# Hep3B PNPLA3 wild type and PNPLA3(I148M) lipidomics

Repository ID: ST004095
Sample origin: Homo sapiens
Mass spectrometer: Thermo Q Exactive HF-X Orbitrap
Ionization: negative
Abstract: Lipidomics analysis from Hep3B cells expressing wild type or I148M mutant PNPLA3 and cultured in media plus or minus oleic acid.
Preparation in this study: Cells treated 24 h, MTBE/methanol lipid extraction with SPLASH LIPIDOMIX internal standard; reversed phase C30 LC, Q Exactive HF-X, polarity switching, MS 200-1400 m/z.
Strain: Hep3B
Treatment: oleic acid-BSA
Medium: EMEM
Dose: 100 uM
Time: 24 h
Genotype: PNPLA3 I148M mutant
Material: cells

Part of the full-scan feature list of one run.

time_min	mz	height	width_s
7.00	839.487	1.3e5	6
7.02	409.311	8.8e4	19
7.05	773.642	4.6e4	33
7.08	368.961	7.8e4	11
7.08	304.914	5.1e4	14
7.08	508.876	4.5e4	6
7.09	795.635	9.9e4	10
7.09	760.585	5.4e4	46
7.09	348.954	4.8e4	15
7.09	791.612	4.4e4	9
7.11	409.205	6.0e4	7
7.11	1043.050	4.5e4	19
7.11	887.619	3.8e4	7
7.11	214.528	3.8e4	10
7.11	829.592	3.7e4	9
7.11	901.544	3.5e4	4
7.12	811.582	1.6e5	12
7.12	520.910	1.1e5	12
7.12	815.487	5.9e4	6
7.12	214.523	5.6e4	25
7.12	399.184	5.2e4	8
7.12	300.975	4.9e4	11
7.12	582.880	4.5e4	23
7.12	274.977	3.7e4	11
7.14	725.642	2.9e5	66
7.14	735.582	2.6e5	71
7.14	839.618	2.1e5	9
7.14	742.632	1.9e5	14
7.14	841.628	1.4e5	9
7.14	446.906	1.0e5	10
7.14	737.580	9.0e4	72
7.14	715.613	8.8e4	75
7.14	514.893	8.6e4	12
7.14	452.923	7.9e4	10
7.14	383.189	6.2e4	10
7.14	758.588	5.1e4	9
7.14	588.897	4.8e4	9
7.14	473.282	4.7e4	6
7.14	362.941	4.2e4	13
7.15	309.280	1.5e5	8
7.15	316.948	1.1e5	13
7.15	283.264	1.1e5	6
7.15	264.934	7.4e4	10
7.15	789.529	5.4e4	6
7.15	727.648	4.9e4	9
7.15	481.332	4.1e4	4
7.15	425.200	4.0e4	7
7.15	288.937	4.0e4	17
7.27	593.406	6.9e4	7
7.38	691.504	4.8e4	11
7.40	765.472	4.9e4	6
7.40	773.642	4.2e4	20
7.40	1045.066	4.1e4	16
7.44	871.184	3.8e4	5
7.49	841.627	8.9e4	16
7.49	348.954	6.0e4	8
7.49	816.607	5.0e4	7
7.49	297.059	3.8e4	38
7.49	473.282	3.7e4	10
7.50	933.490	1.5e5	7
7.50	1001.477	7.8e4	5
7.50	214.523	7.5e4	6
7.50	314.112	6.4e4	88
7.50	1069.465	4.1e4	7
7.50	1063.446	3.7e4	6
7.52	744.598	3.7e4	11
7.57	650.440	5.7e4	14
7.60	562.388	1.9e5	7
7.60	717.519	1.3e5	14
7.67	818.555	5.5e4	14
7.74	536.372	1.6e5	7
7.86	867.518	3.4e5	7
7.92	885.491	3.8e4	9
7.94	843.518	1.4e5	7
8.07	776.499	1.2e5	6
8.15	705.519	1.1e5	13
8.15	743.488	7.8e4	8
8.19	1243.716	4.5e4	6
8.22	837.529	4.3e4	7
8.23	829.488	4.7e4	5
8.25	805.503	1.7e5	7
8.28	842.556	5.7e4	20
8.29	843.519	3.1e5	8
8.29	766.524	4.6e4	11
8.37	868.571	4.3e4	28
8.37	735.530	4.0e4	9
8.39	690.451	5.7e4	6
8.39	821.574	4.5e4	12
8.40	763.561	1.5e5	13
8.40	691.455	4.6e4	14
8.40	862.584	4.0e4	24
8.42	381.337	2.7e5	7
8.42	792.540	4.0e4	32
8.43	1269.732	1.3e5	6
8.43	820.571	9.8e4	13
8.48	774.529	4.2e4	16
8.49	731.535	8.6e4	21
8.49	780.518	5.2e4	11
8.51	769.504	2.8e5	10
8.51	520.377	1.7e5	8
8.51	797.518	4.9e4	15
8.54	855.503	1.6e5	6
8.55	1040.638	2.7e5	7
8.55	355.322	5.5e4	6
8.55	920.596	5.5e4	10
8.61	761.546	2.3e5	9
8.64	805.488	1.5e5	5
8.67	214.524	4.5e4	5
8.69	229.905	5.0e4	83
8.69	1370.779	3.6e4	4
8.70	869.534	2.1e5	7
8.72	901.545	7.6e4	5
8.73	816.566	9.6e4	24
8.73	717.472	7.2e4	9
8.73	872.545	4.5e4	11
8.73	226.966	3.6e4	11
8.75	899.529	6.9e4	5
8.75	594.436	3.7e4	4
8.76	666.450	1.7e5	6
8.76	719.577	9.1e4	22
8.76	212.964	4.3e4	106
8.76	842.555	4.1e4	11
8.78	368.961	8.8e4	13
8.78	738.582	4.3e4	11
8.78	385.939	4.0e4	12
8.78	845.533	4.0e4	11
8.79	1134.639	5.1e4	7
8.79	692.559	4.0e4	15
8.81	212.910	2.6e5	106
8.81	734.475	1.5e5	7
8.81	1020.648	5.4e4	9
8.81	210.969	5.1e4	103
8.81	831.508	4.3e4	12
8.81	239.092	4.2e4	10
8.81	228.994	4.1e4	14
8.82	329.033	2.0e5	107
8.82	294.950	1.0e5	26
8.82	610.446	7.4e4	13
8.82	348.954	7.0e4	23
8.84	271.016	3.4e5	64
8.84	815.562	1.6e5	22
8.84	296.893	4.5e4	14
8.85	701.584	3.4e5	23
8.85	232.986	1.7e5	43
8.85	222.878	1.6e5	182
8.85	703.591	5.5e4	18
8.87	719.488	1.9e5	7
8.87	718.574	1.8e5	25
8.87	691.555	7.1e4	22
8.87	455.411	3.6e4	12
8.88	220.877	1.2e5	69
8.90	1023.480	1.4e5	13
8.90	216.879	1.1e5	55
8.90	736.585	9.9e4	18
8.91	749.602	3.3e5	12
8.91	214.525	1.9e5	10
8.91	702.587	1.8e5	19
8.91	819.090	1.0e5	9
8.91	720.491	9.6e4	11
8.91	302.832	7.0e4	11
8.93	212.979	3.2e5	117
8.93	904.600	1.7e5	6
8.93	839.618	1.6e5	10
8.93	214.530	8.6e4	9
8.93	236.930	8.4e4	27
8.93	715.612	7.2e4	13
8.93	344.979	7.2e4	20
8.93	280.983	6.1e4	12
8.93	218.877	5.3e4	23
8.93	227.981	5.1e4	61
8.94	293.176	3.2e5	7
8.94	681.615	2.9e5	4
8.94	811.582	2.9e5	9
8.94	829.592	1.7e5	6
8.94	743.487	1.5e5	5
8.94	722.544	1.4e5	12
8.94	1640.041	1.3e5	6
8.94	407.169	1.3e5	14
8.94	481.332	1.3e5	5
8.94	743.595	1.2e5	6
8.94	895.549	1.1e5	4
8.94	1494.052	9.4e4	6
8.94	264.934	9.0e4	33
8.94	204.884	8.1e4	6
8.94	794.555	7.7e4	9
8.94	812.722	7.0e4	7
8.94	221.878	6.9e4	25
8.94	411.385	6.6e4	10
8.94	595.325	6.3e4	12
8.94	211.097	6.0e4	10
8.94	383.353	5.9e4	20
8.94	221.154	5.8e4	7
8.96	742.632	1.5e5	13
8.96	473.282	1.5e5	7
8.96	1017.463	1.2e5	12
8.96	1024.483	1.0e5	9
8.96	949.474	1.0e5	12
8.96	1091.467	9.4e4	10
8.96	204.880	7.8e4	9
8.96	236.105	7.0e4	12
8.96	1153.436	6.7e4	13
8.96	430.069	6.6e4	59
8.96	821.571	6.3e4	15
8.97	795.588	3.1e5	14
8.97	620.450	2.8e5	6
8.97	841.627	1.8e5	7
8.97	552.464	1.1e5	8
8.97	727.600	9.3e4	9
8.97	856.512	8.2e4	5
8.97	1257.730	8.2e4	9
8.99	780.482	7.4e4	7
8.99	923.497	6.4e4	4
9.00	849.493	5.5e4	5
9.02	210.969	5.0e4	13
9.02	514.893	4.6e4	25
9.05	1354.784	8.4e4	5
9.05	314.112	5.6e4	49
9.05	348.954	5.3e4	15
9.05	520.910	5.0e4	9
9.05	218.877	4.9e4	39
9.05	780.519	4.8e4	6
9.05	631.482	4.3e4	5
9.05	758.477	4.2e4	6
9.06	212.964	4.2e4	42
9.06	229.905	3.8e4	9
9.08	816.567	3.6e4	7
9.09	857.521	1.3e5	7
9.09	718.574	1.2e5	12
9.09	691.555	6.7e4	8
9.09	368.961	6.1e4	8
9.11	806.497	1.4e5	9
9.11	297.059	4.3e4	14
9.13	760.490	5.7e4	6
9.14	869.519	1.9e5	6
9.14	820.567	6.2e4	17
9.16	401.083	4.0e4	41
9.16	486.997	4.0e4	11
9.17	1151.704	1.1e5	6
9.20	701.584	2.6e5	33
9.20	949.511	1.2e5	19
9.20	750.606	1.0e5	12
9.20	311.223	5.2e4	21
9.22	943.495	8.6e4	13
9.22	792.540	5.9e4	19
9.22	1079.471	4.8e4	10
9.22	745.922	4.4e4	14
9.22	735.520	4.3e4	10
9.22	829.512	3.9e4	7
9.22	842.631	3.8e4	28
9.23	769.504	1.1e5	8
9.23	842.555	9.2e4	8
9.23	1011.482	7.2e4	12
9.23	681.615	6.4e4	12
9.23	473.282	5.8e4	10
9.23	859.532	5.7e4	15
9.23	1447.105	5.1e4	6
9.23	1085.486	4.2e4	19
9.23	739.652	4.2e4	6
9.23	662.476	3.9e4	13
9.23	868.570	3.8e4	16
9.25	749.601	2.1e5	14
9.25	214.527	9.8e4	6
9.25	875.508	8.6e4	13
9.25	1017.501	8.4e4	10
9.25	863.505	7.6e4	7
9.25	716.532	6.8e4	7
9.25	950.515	6.4e4	21
9.25	790.484	6.0e4	10
9.25	745.188	5.9e4	5
9.25	775.618	5.8e4	15
9.25	356.144	3.7e4	39
9.25	784.521	3.7e4	5
9.26	702.587	1.4e5	20
9.26	745.471	9.3e4	11
9.26	359.071	5.6e4	33
9.26	944.498	4.3e4	10
9.28	486.997	4.7e4	27
9.29	1446.101	5.5e4	7
9.29	387.103	4.0e4	6
9.31	657.498	1.4e5	6
9.31	446.906	4.2e4	45
9.34	898.561	2.0e5	12
9.34	810.532	1.1e5	10
9.34	559.401	6.2e4	8
9.34	629.443	4.6e4	25
9.35	831.503	5.0e4	8
9.38	861.593	3.8e4	9
9.40	940.568	1.2e5	6
9.40	219.878	9.4e4	180
9.40	916.533	6.1e4	12
9.40	234.929	3.9e4	7
9.41	1086.679	2.0e5	6
9.41	1287.742	1.1e5	6
9.41	907.492	5.8e4	10
9.41	452.922	4.3e4	17
9.43	839.506	1.3e5	7
9.43	810.508	8.7e4	4
9.43	368.961	4.6e4	9
9.44	918.547	6.4e4	12
9.44	755.506	5.4e4	6
9.46	204.940	4.0e4	41
9.48	688.492	1.2e5	16
9.48	742.548	1.1e5	9
9.48	214.523	3.9e4	5
9.48	605.451	3.6e4	12
9.49	771.566	2.3e5	11
9.49	836.546	1.2e5	14
9.49	754.503	1.1e5	5
9.49	661.465	5.7e4	16
9.49	924.577	3.8e4	14
9.51	794.564	4.7e4	18
9.51	295.228	3.7e4	16
9.52	884.489	6.2e4	14
9.52	689.496	5.6e4	18
9.54	816.501	1.6e5	14
9.54	975.522	1.2e5	6
9.54	520.910	5.1e4	25
9.54	815.561	4.3e4	12
9.55	828.479	7.0e4	17
9.55	378.918	5.6e4	50
9.57	608.451	6.3e4	7
9.57	1043.509	5.3e4	6
9.57	786.531	4.5e4	21
9.57	540.463	3.6e4	4
9.58	706.467	8.0e4	10
9.58	1080.669	4.1e4	7
9.60	804.530	5.7e4	5
9.60	809.509	5.3e4	9
9.60	297.059	4.0e4	25
9.60	294.951	3.6e4	29
9.62	721.550	3.2e5	13
9.62	710.477	3.2e5	8
9.62	564.403	1.8e5	7
9.62	869.519	1.4e5	6
9.62	666.493	5.5e4	8
9.62	820.569	4.5e4	16
9.62	514.893	4.2e4	12
9.63	660.461	1.1e5	16
9.63	818.555	6.1e4	20
9.63	733.504	4.6e4	7
9.64	846.588	3.8e4	6
9.66	874.561	2.6e5	12
9.66	1021.221	3.8e4	12
9.66	783.587	3.8e4	18
9.67	234.929	3.7e4	12
9.69	951.235	5.7e4	7
9.69	304.914	4.7e4	28
9.69	972.475	3.8e4	7
9.71	952.234	6.2e4	4
9.72	953.234	6.0e4	5
9.72	530.309	4.2e4	10
9.74	573.416	1.5e5	9
9.74	854.495	1.0e5	10
9.74	910.504	8.4e4	16
9.74	978.492	4.7e4	13
9.75	925.506	3.3e5	5
9.75	1339.734	2.5e5	7
9.75	780.518	2.1e5	5
9.75	808.506	1.8e5	5
9.75	765.577	1.2e5	10
9.75	791.613	7.8e4	11
9.75	271.228	7.4e4	10
9.75	233.930	7.3e4	22
9.75	681.615	7.2e4	4
9.75	830.595	7.1e4	10
9.75	1038.657	6.8e4	7
9.75	203.060	4.8e4	19
9.76	993.492	1.3e5	5
9.76	827.555	1.1e5	14
9.76	481.462	7.2e4	10
9.76	248.953	6.9e4	5
9.76	893.536	6.0e4	9
9.76	1061.480	5.9e4	4
9.76	299.259	5.2e4	6
9.76	221.154	5.1e4	13
9.76	870.529	5.0e4	6
9.78	1225.741	2.0e5	6
9.78	820.518	1.3e5	14
9.78	693.471	1.3e5	7
9.78	987.477	7.9e4	5
9.78	595.324	5.8e4	7
9.80	407.168	1.1e5	46
9.81	686.477	2.5e5	17
9.83	892.532	1.3e5	14
9.83	207.088	7.1e4	13
9.84	842.516	2.4e5	24
9.84	714.508	2.1e5	14
9.84	900.576	1.1e5	17
9.85	846.529	1.8e5	11
9.85	294.179	1.1e5	13
9.85	901.507	9.7e4	12
9.85	313.238	9.1e4	14
9.85	997.516	8.0e4	8
9.85	861.592	6.9e4	8
9.87	819.519	1.8e5	12
9.87	1613.062	1.4e5	8
9.87	839.619	1.2e5	12
9.87	224.880	7.1e4	51
9.89	884.436	2.4e5	6
9.89	214.527	2.3e5	14
